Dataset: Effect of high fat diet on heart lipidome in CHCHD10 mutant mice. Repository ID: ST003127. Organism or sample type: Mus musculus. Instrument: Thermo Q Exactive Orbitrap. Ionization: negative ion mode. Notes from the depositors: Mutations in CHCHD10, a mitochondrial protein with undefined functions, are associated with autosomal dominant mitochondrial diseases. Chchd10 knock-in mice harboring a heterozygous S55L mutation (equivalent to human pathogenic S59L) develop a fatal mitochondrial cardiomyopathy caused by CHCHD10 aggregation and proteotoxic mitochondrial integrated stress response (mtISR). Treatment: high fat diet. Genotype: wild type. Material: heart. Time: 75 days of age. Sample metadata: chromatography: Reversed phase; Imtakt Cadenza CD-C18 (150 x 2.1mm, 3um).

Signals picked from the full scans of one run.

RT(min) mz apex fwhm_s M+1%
5.04 621.3046 1.3e6 8 33
5.04 629.3209 1.2e6 9 37
5.04 664.3028 1.1e6 9 35
5.04 552.3093 1.1e6 8 34
5.04 1179.6635 1.0e6 7 66
5.21 325.1842 3.7e6 21 18
5.23 507.2726 3.6e6 7 26
5.23 656.3184 1.0e6 10 41
5.23 605.3213 7.6e5 10 30
5.25 524.2781 7.3e7 8 30
5.25 588.3308 3.3e7 8 32
5.25 1067.6109 2.3e6 7 63
5.25 1049.5644 2.0e6 6 63
5.25 528.3085 8.9e5 7 34
5.25 1091.6111 7.8e5 7 65
5.27 592.2657 1.9e6 9 34
5.27 609.2566 7.6e5 10 28
5.35 538.3150 1.3e6 13 29
5.37 564.3306 2.6e7 8 32
5.37 632.3183 1.1e6 8 30
5.37 581.3210 7.9e5 7 27
5.37 504.3093 7.8e5 7 32
5.39 1043.6114 8.8e5 9 54
5.43 614.3464 6.5e6 7 35
5.45 500.2784 2.3e7 8 27
5.46 552.2734 2.5e6 8 31
5.46 568.2657 9.2e5 9 26
5.54 653.3017 7.6e5 7 36
5.56 476.2782 5.6e6 8 25
5.56 319.2278 3.0e6 7 21
5.56 571.2888 1.6e6 7 32
5.58 564.3308 2.9e7 7 31
5.58 526.2944 3.3e6 7 30
5.58 632.3183 1.6e6 8 30
5.58 504.3098 1.1e6 7 31
5.58 581.3210 1.0e6 8 26
5.68 339.1999 3.2e6 13 21
5.70 590.3469 2.2e6 8 32
5.70 597.3050 1.8e6 8 30
5.70 362.2373 7.9e5 7 19
